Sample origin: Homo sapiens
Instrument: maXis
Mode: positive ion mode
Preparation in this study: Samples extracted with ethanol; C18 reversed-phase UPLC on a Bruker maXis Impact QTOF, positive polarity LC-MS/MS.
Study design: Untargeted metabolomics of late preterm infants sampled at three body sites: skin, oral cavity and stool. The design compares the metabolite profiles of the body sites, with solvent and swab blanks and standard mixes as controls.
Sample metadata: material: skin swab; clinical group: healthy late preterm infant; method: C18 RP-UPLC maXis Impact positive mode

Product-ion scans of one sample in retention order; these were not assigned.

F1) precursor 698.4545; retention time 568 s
698.4470 100
675.4462 11
384.3254 11
401.3518 7
475.2836 5
417.2470 5
233.1754 5
676.4371 4
696.4384 4

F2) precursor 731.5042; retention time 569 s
117.0897 100
87.0453 83
175.1322 77
108.0851 73
115.0747 55
157.1230 46
99.0795 39
233.1727 35
417.2421 30
137.1047 26
533.3282 25
359.2045 23
475.2843 21
166.1278 19
728.5023 17
203.1266 14
341.1923 14
101.0949 13
679.4586 13
200.1209 13
729.0012 13
367.2684 12
291.2121 11
399.2285 11
707.4464 11
215.1624 11
59.0531 10
447.2872 10
389.2514 10
621.4244 10
159.1370 9
503.3161 8
261.1650 8
729.5015 8
309.2194 8
116.0846 8

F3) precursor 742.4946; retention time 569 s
742.4922 100
115.0749 15
117.0908 12
505.3351 12
447.2902 12
389.2519 10
563.3744 9
445.2755 9
621.4172 9
175.1315 9
387.2315 8
679.4584 8
503.3188 6
157.1221 5
737.5012 5
561.3637 5
233.1734 4
719.4879 4
331.2112 4
313.1989 4
87.0451 4
186.1228 4
329.1972 4
99.0818 4
173.1159 3
157.1052 3
311.1817 3
448.2923 3
564.3798 3
677.4416 3
719.9988 3
619.4058 3
735.4901 3
622.4135 3
680.4683 2
231.1595 2

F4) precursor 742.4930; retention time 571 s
742.4928 100
115.0758 7
679.4605 5
505.3342 5
563.3762 4
389.2537 4
445.2771 4
503.3188 3
117.0905 3
447.2912 3
99.0813 3
621.4184 3
175.1304 3
719.4866 3
737.4998 3
313.1982 3
561.3613 3
157.1202 3
387.2321 3
619.4024 2
331.2046 2
677.4464 2
564.3781 2
185.1146 2
87.0456 2
388.2391 2
369.2272 1
738.5059 1
233.1718 1
371.2379 1
719.9938 1
311.1855 1
200.1193 1
622.4350 1
720.4988 1
504.3201 1

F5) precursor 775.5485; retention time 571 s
447.2918 100
117.0904 87
175.1329 81
563.3768 79
389.2491 71
505.3337 65
621.4194 60
679.4567 51
157.1026 40
737.4957 40
233.1755 32
506.3401 32
186.1226 30
448.2967 29
622.4208 29
115.0744 27
680.4666 26
313.1991 26
564.3787 26
331.2072 25
99.0798 22
371.2429 20
503.3195 18
390.2569 16
738.5112 16
561.3654 14
255.1519 13
291.2149 13
487.3279 12
429.2887 12
215.1464 12
81.0310 11
234.1766 11
337.1017 10
118.0956 10
176.1367 10

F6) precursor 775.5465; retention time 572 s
505.3349 100
447.2919 98
117.0904 89
389.2504 82
175.1321 67
621.4163 62
233.1738 60
563.3768 57
679.4586 53
737.4999 33
506.3354 30
157.1029 29
186.1230 25
371.2403 25
390.2542 25
448.2971 25
313.1986 24
157.1200 24
680.4630 24
738.5034 22
115.0750 22
564.3813 22
331.2063 21
622.4187 20
503.3168 19
561.3619 15
99.0805 14
108.0849 13
87.0449 11
429.2792 11
735.4863 10
619.3987 10
445.2728 10
215.1443 9
255.1528 9
81.0333 9

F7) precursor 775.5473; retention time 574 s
447.2919 100
389.2514 93
505.3348 89
563.3765 85
117.0905 85
175.1322 74
621.4187 73
679.4605 66
233.1745 47
737.5001 44
186.1241 39
331.2083 30
157.1224 29
313.1982 28
448.2952 28
622.4229 27
157.1022 25
115.0750 25
564.3782 24
680.4623 21
371.2412 20
99.0800 20
506.3377 19
390.2526 18
738.5032 18
503.3200 18
561.3571 16
445.2766 15
619.4001 15
487.3240 13
255.1558 12
291.2152 11
387.2350 11
108.0868 10
215.1462 10
81.0312 10

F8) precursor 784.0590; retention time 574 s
447.2911 100
505.3333 94
563.3790 94
621.4139 86
389.2520 83
679.4566 76
186.1233 74
737.5022 70
175.1329 61
117.0908 57
157.1037 45
115.0747 43
233.1744 39
313.1985 36
564.3787 32
622.4174 30
331.2086 30
448.2990 29
244.1647 29
506.3359 28
371.2379 27
738.5039 25
561.3628 25
206.1382 23
390.2530 23
215.1447 23
619.4025 21
445.2795 20
99.0792 19
680.4597 19
725.8270 18
725.4957 16
87.0443 15

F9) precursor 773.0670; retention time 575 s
447.2914 100
505.3341 92
389.2502 90
117.0905 89
563.3753 85
621.4183 74
679.4587 65
175.1316 62
737.5008 43
115.0752 41
157.1036 38
233.1736 36
331.2083 34
186.1227 29
313.1982 28
448.2957 26
622.4216 23
680.4627 22
506.3382 21
564.3796 21
503.3168 21
445.2759 20
371.2382 19
390.2527 18
738.5049 17
561.3588 17
99.0811 16
619.4027 16
387.2357 15
677.4464 15
429.2816 12
215.1444 12
215.1626 11
291.2186 11
255.1542 11
735.4812 11

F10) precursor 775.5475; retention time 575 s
447.2909 100
389.2505 88
505.3334 85
563.3748 78
117.0908 76
621.4171 70
175.1322 57
679.4597 54
737.5001 49
115.0751 37
157.1027 35
233.1734 34
331.2081 33
186.1233 31
313.1986 30
157.1217 27
448.2948 26
564.3798 26
680.4654 25
445.2761 23
622.4202 23
506.3383 22
99.0803 21
738.5071 20
371.2386 19
503.3184 19
561.3607 18
387.2348 16
390.2534 15
619.4044 15
677.4474 12
429.2821 11
735.4834 11
215.1454 11
255.1548 10
108.0857 10

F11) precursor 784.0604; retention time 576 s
447.2911 100
505.3360 99
563.3781 86
679.4601 84
389.2496 75
621.4175 63
175.1308 55
117.0906 54
186.1227 54
737.5009 36
233.1740 33
157.1011 30
564.3753 29
506.3352 29
157.1189 26
331.2081 24
99.0804 24
738.5025 24
622.4198 24
390.2515 23
561.3583 23
215.1533 21
680.4623 20
313.1945 20
115.0748 20
677.4427 18
371.2399 17
448.2938 17
503.3224 17
725.8145 17
273.1847 16
244.1643 15

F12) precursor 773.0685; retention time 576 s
505.3347 100
447.2921 97
389.2503 92
563.3763 85
117.0906 81
621.4177 73
175.1324 69
679.4610 63
737.5026 47
115.0752 37
331.2080 35
233.1739 35
186.1225 32
157.1039 32
157.1208 32
313.1978 32
445.2754 30
448.2980 26
99.0807 25
503.3186 25
564.3802 23
680.4591 22
561.3586 20
387.2351 20
506.3369 19
622.4197 18
390.2520 17
619.4024 17
738.5010 15
371.2400 15
771.5118 13
215.1466 12
429.2812 12
677.4378 11
255.1557 9
291.2170 9

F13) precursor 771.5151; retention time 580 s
771.5135 100
447.2914 16
563.3752 15
389.2491 15
505.3336 15
115.0754 14
679.4575 13
117.0898 12
175.1315 11
621.4175 10
737.4996 8
445.2725 8
233.1729 7
387.2349 7
561.3584 7
503.3187 6
619.4053 5
157.1029 5
157.1207 5
313.1974 5
99.0815 4
311.1846 4
331.2075 4
87.0445 4
680.4617 4
564.3698 4
622.4210 4
506.3320 4
735.4838 4
186.1214 4
448.2941 4
371.2414 3
429.2804 3
390.2560 3
173.1212 3
677.4430 3

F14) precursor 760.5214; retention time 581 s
117.0903 100
175.1327 65
108.0859 61
87.0451 53
157.1211 50
233.1753 39
417.2452 34
115.0750 30
533.3284 20
99.0811 19
475.2862 19
359.2060 16
137.1042 14
757.5103 14
203.1266 14
101.0972 13
200.1223 13
319.2139 13
418.2484 12
758.0229 11
166.1256 11
591.3730 11
679.4597 10
291.2136 10
515.3157 8
505.3331 8
758.5195 7
757.0023 7
592.3729 7
97.0650 7
447.2928 7
118.0935 7
173.1182 6
159.1330 6
229.1455 6
650.4209 6

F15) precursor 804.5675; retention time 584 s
505.3328 100
389.2497 88
447.2949 80
563.3742 78
117.0907 71
621.4167 69
175.1320 66
679.4608 58
233.1729 46
737.4993 40
795.5411 38
115.0755 36
157.1201 34
506.3371 32
157.1029 31
186.1234 31
448.2973 29
680.4587 27
622.4218 26
313.1962 23
564.3792 21
331.2113 18
796.5439 18
677.4407 17
215.1454 16
561.3583 16
735.4850 16
603.4058 14
619.4035 14
738.5044 14
445.2763 13
371.2395 13
503.3180 12
159.1368 12
390.2524 12
745.1708 12

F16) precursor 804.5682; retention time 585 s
447.2913 100
117.0908 93
621.4189 78
505.3342 75
563.3750 74
389.2507 69
679.4582 58
175.1318 54
737.5018 51
795.5438 38
233.1737 37
115.0753 34
331.2092 33
186.1230 31
157.1211 29
506.3362 27
622.4191 25
448.2970 25
157.1025 25
99.0804 25
313.1959 23
680.4586 23
738.5082 22
564.3776 20
796.5449 19
387.2350 19
291.2159 16
371.2418 15
503.3198 14
677.4464 14
561.3618 14
445.2777 14
390.2532 13
619.4020 13
545.3622 12
429.2812 11

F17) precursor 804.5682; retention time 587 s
447.2921 100
505.3339 90
563.3755 83
621.4176 78
389.2494 77
117.0907 73
679.4603 71
175.1320 61
737.5023 49
186.1236 42
157.1036 36
233.1740 36
795.5406 36
157.1206 35
115.0750 35
331.2086 33
680.4625 29
564.3791 25
622.4210 25
313.1974 25
448.2940 24
503.3184 23
506.3405 22
99.0803 21
445.2773 21
561.3618 19
677.4444 18
371.2406 18
796.5504 17
738.5032 17
390.2544 17
387.2339 15
735.4872 14
619.3995 14
215.1452 14
81.0315 13

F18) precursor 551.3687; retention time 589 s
551.3682 100
174.0693 9
249.0579 7
203.0910 6
307.1032 5
247.0468 4
232.1158 4
365.1455 4
209.0330 4
423.1877 3
155.0800 3
251.0524 3
175.0690 3
505.3299 3
548.0539 3
367.1447 2
205.0910 2
262.1328 2
483.2243 2
233.1045 2
115.0769 2
176.0690 2
282.2769 2
447.2891 2
337.1034 2
209.0117 2
204.0881 2
494.0026 2
261.1319 2

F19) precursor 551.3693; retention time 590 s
551.3694 100
174.0714 15
203.0927 8
247.0452 7
249.0642 6
155.0801 6
232.1124 6
233.1086 5
204.0913 5
99.0806 5
307.1081 4
154.0557 4
365.1472 4
539.2732 4
481.2234 4
261.1266 3
175.1323 3
423.1912 3
505.3300 3
447.2919 3
191.0218 3
182.0684 3
175.0691 2
338.1074 2

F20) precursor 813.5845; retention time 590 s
505.3330 100
447.2916 90
186.1223 80
679.4585 74
563.3771 71
389.2509 67
117.0899 66
115.0747 61
175.1316 56
621.4102 56
795.5420 51
737.4996 50
215.1438 41
233.1736 40
503.3195 36
331.2082 35
337.1047 35
157.1157 28
561.3619 27
622.4195 26
313.1962 26
680.4648 25
619.3998 25
445.2822 24
87.0446 24
738.5054 24
387.2338 23
244.1736 22
448.2958 22
677.4482 21
506.3328 21
390.2598 20
371.2397 19

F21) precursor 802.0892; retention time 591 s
800.5338 100
447.2926 47
389.2510 40
505.3340 40
117.0904 39
563.3758 37
175.1319 35
621.4175 33
679.4594 29
115.0746 27
737.5022 22
186.1228 21
795.5425 19
313.1982 17
233.1735 17
157.1213 16
445.2772 16
157.1036 14
622.4213 14
331.2078 13
503.3196 13
744.8399 13
387.2363 13
506.3372 12
745.1769 12
99.0807 12
561.3612 11
680.4609 10
619.4001 10
677.4430 10
564.3779 10
448.2955 9
371.2394 9
738.5035 9
745.5112 8
390.2585 7

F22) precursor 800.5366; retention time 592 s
800.5354 100
563.3751 26
117.0915 24
447.2935 24
505.3335 24
621.4169 21
175.1326 20
389.2505 19
115.0754 17
679.4597 15
737.5004 13
795.5453 13
745.1760 11
157.1229 11
99.0813 10
445.2760 10
186.1221 9
331.2097 8
744.8444 8
619.4016 8
157.1021 8
503.3205 8
233.1725 8
745.5105 8
622.4186 7
387.2359 7
561.3652 6
564.3835 6
313.1967 6
677.4483 6
680.4696 6
506.3410 5
738.5049 5
108.0862 5
448.2957 4
735.4822 4

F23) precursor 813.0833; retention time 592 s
389.2520 100
505.3332 98
447.2943 79
621.4178 77
563.3790 67
117.0907 63
737.5062 62
175.1303 54
337.1032 53
233.1721 44
331.2083 42
738.5114 41
157.1053 39
679.4491 36
115.0728 31
622.4189 29
186.1238 27
390.2489 26
429.2866 26
215.1385 25
796.5456 25
564.3787 24
438.2959 23
371.2329 23
795.5395 22
561.3630 22
244.1615 21
680.4572 20
503.3255 20
313.1913 19
448.2960 18
677.4412 17
449.3001 17

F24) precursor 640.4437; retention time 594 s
640.4443 100
337.1042 5

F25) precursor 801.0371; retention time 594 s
801.0377 100
505.3316 22
621.4197 21
679.4592 20
745.1758 19
563.3735 18
389.2509 16
117.0908 16
744.8432 16
447.2909 15
115.0756 14
737.5046 13
175.1322 13
745.5126 12
186.1212 11
795.5463 11
799.5201 11
445.2782 10
233.1738 9
157.1045 9
622.4154 8
313.1987 7
745.8426 7
331.2084 7
564.3799 7
503.3150 6
680.4677 6
448.2991 5
619.3953 5
387.2374 5
796.5431 5
390.2545 5
215.1443 5
506.3436 4
719.4817 4
735.4926 4

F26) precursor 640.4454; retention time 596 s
640.4427 100
337.1057 6
325.2026 4

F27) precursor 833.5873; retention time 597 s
447.2916 100
117.0909 92
389.2495 86
505.3335 82
563.3752 71
679.4568 67
175.1320 65
621.4144 60
737.5045 57
186.1247 42
795.5425 41
157.1167 38
115.0758 37
233.1745 32
331.2054 27
564.3806 27
619.3994 26
622.4202 25
561.3634 23
738.5051 23
448.2957 21
445.2809 21
506.3391 20
680.4619 20
390.2540 19
796.5471 18
99.0812 18
503.3190 17
387.2350 16
291.2180 16
215.1610 16
313.1939 14
371.2432 13
176.1348 12
735.4896 12
255.1562 11

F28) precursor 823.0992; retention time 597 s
175.1318 100
117.0908 94
108.0853 94
115.0752 59
233.1738 47
166.1270 40
157.1206 37
99.0812 33
87.0447 33
137.1062 31
367.2685 16
291.2144 14
309.2238 12
425.3115 10
159.1352 8
234.1776 8
349.2590 8
262.1972 8
176.1323 7
101.0951 7
483.3591 7
204.1527 6
135.1027 5
251.1832 5
118.0935 5
231.1629 5
116.0797 5
215.1601 5
426.3080 4
59.0536 4
133.0855 4
195.1498 4

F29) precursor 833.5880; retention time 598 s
447.2917 100
117.0904 94
621.4164 90
505.3338 83
389.2495 83
563.3762 82
679.4568 72
175.1328 61
186.1234 61
737.5008 60
795.5430 53
115.0752 49
233.1750 45
157.1199 40
157.1042 38
564.3785 33
331.2055 33
313.1972 32
622.4235 29
448.2938 28
445.2768 27
680.4649 27
215.1430 25
738.5042 25
99.0806 25
796.5462 24
503.3169 23
506.3352 23
371.2415 21
561.3516 20
429.2825 19
291.2155 17
390.2537 17
387.2354 16
677.4459 15
619.3987 14

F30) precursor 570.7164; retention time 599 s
570.7161 100
174.0715 5
232.1133 4
203.0908 4
175.0695 3
155.0777 3
209.0338 2
389.2503 2
447.2902 2
365.1470 2
423.1902 2
249.0602 2
204.0890 2
261.1370 2
307.1058 1
539.2695 1
563.3774 1
290.1542 1
505.3359 1
247.0476 1
309.0965 1
262.1297 1
409.2662 1
191.0234 1
251.0595 1

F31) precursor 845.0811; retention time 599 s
845.0804 100
843.5723 15
447.2906 3
563.3785 3
117.0913 2
505.3312 2
389.2500 2
679.4650 2
621.4171 2
737.5023 2
175.1305 2
186.1233 2
157.1029 1
795.5443 1
157.1201 1
99.0814 1
506.3413 1
680.4643 1
244.1654 1
233.1750 1
115.0748 1
738.4888 1
448.2949 1
842.5900 1
206.1400 1
619.4009 1
337.1050 1

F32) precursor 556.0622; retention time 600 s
447.2926 100
505.3362 79
389.2524 75
108.0855 72
117.0908 69
157.1221 58
115.0755 57
87.0447 53
175.1326 53
331.2095 42
137.1071 41
233.1721 38
313.1956 33
99.0809 32
166.1286 30
445.2784 29
503.3174 26
390.2563 25
506.3418 24
448.2940 22
255.1558 22
371.2407 21
487.3214 18
429.2803 18
79.0664 16
329.1921 16
101.0950 15
387.2331 15
157.0990 15
273.1655 13
97.0640 13
195.1479 12
186.1229 12
118.0952 11
545.3652 11
59.0538 11

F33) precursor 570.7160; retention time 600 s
570.7160 100
203.0927 5
174.0704 4
249.0613 4
175.0670 3
563.3748 2
232.1130 2
175.0902 2
204.0914 2
365.1441 2
247.0459 2
505.3355 2
539.2753 2
389.2532 2
447.2922 2
251.0639 2
307.1040 2
233.1102 1
183.0736 1
290.1548 1
99.0807 1
209.0315 1
261.1261 1
305.0827 1
313.1985 1
155.0751 1
367.1356 1
438.2883 1
175.1316 1
423.1997 1
337.0973 1
481.2306 1

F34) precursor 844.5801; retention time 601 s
844.5797 100
447.2921 2
621.4187 2
563.3779 2
505.3342 2
117.0905 2
389.2509 2
679.4611 2
737.5035 1
186.1242 1
175.1306 1
157.1034 1
795.5463 1
157.1211 1
622.4255 1
738.4990 1
506.3352 1
99.0805 1
233.1744 1
244.1644 1
302.2059 1
115.0727 1
564.3827 1
843.0800 1
680.4600 1
331.2067 1
796.5442 1
503.3217 1
619.4104 1
561.3633 1

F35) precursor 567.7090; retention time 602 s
203.0904 100
174.0695 99
155.0773 88
232.1138 88
204.0900 82
310.3125 69
282.2765 68
175.0701 55
249.0607 54
247.0490 50
389.2502 43
327.3375 40
209.0283 39
261.1332 38
409.7687 37
251.0553 36
117.0938 36
447.2882 36
365.1464 34
564.3800 34
423.1891 34
283.2814 32
189.0038 32
563.3807 32
233.1087 31
565.3301 30
448.2968 29
328.1791 29
410.2695 28
438.7937 27
481.2294 27
262.1319 27
371.2452 27
438.2892 26
409.2772 25
539.2802 25

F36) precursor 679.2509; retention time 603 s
365.1353 100
337.1038 59
366.1388 22
338.1063 6
677.3967 6

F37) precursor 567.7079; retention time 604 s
232.1130 100
203.0932 87
174.0725 64
117.0917 61
175.0681 59
233.1141 58
310.3103 49
155.0788 44
505.3289 42
247.0458 36
261.1314 36
447.2966 34
565.3408 33
299.2987 28
99.0797 27
438.2855 26
204.0879 26
337.1036 26
249.0583 25
282.2759 25
541.2648 24
389.2459 23
262.1178 22
305.0933 21
183.0762 21
409.7656 20
173.0699 20
175.1325 20
290.1518 19
154.0557 19

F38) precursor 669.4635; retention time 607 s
669.4644 100
667.3989 11
337.1049 4

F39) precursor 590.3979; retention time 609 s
590.3973 100
204.0929 3
175.0703 2
261.1303 2
203.0937 2
174.0732 2
447.2949 2
262.1329 2
505.3377 1
351.2216 1
247.0466 1
389.2476 1
117.0916 1
467.3071 1
232.1094 1
540.2742 1
175.1345 1
496.3295 1
409.7703 1
365.1352 1
583.4036 1
251.0606 1
351.7299 1

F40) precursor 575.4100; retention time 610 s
117.0910 100
108.0861 95
389.2510 85
447.2916 75
175.1311 72
505.3354 60
563.3719 57
87.0442 50
137.1060 50
157.1214 46
115.0749 45
575.4117 38
233.1745 34
99.0798 33
331.2094 32
195.1490 27
166.1255 23
387.2344 21
313.1985 20
371.2412 18
186.1234 17
157.1024 17
79.0658 16
445.2733 16
561.3644 16
59.0520 15
503.3171 15
545.3672 15
564.3792 15
448.2889 14
390.2564 13
118.0955 12
337.1036 12
487.3253 12
429.2839 11
506.3353 11
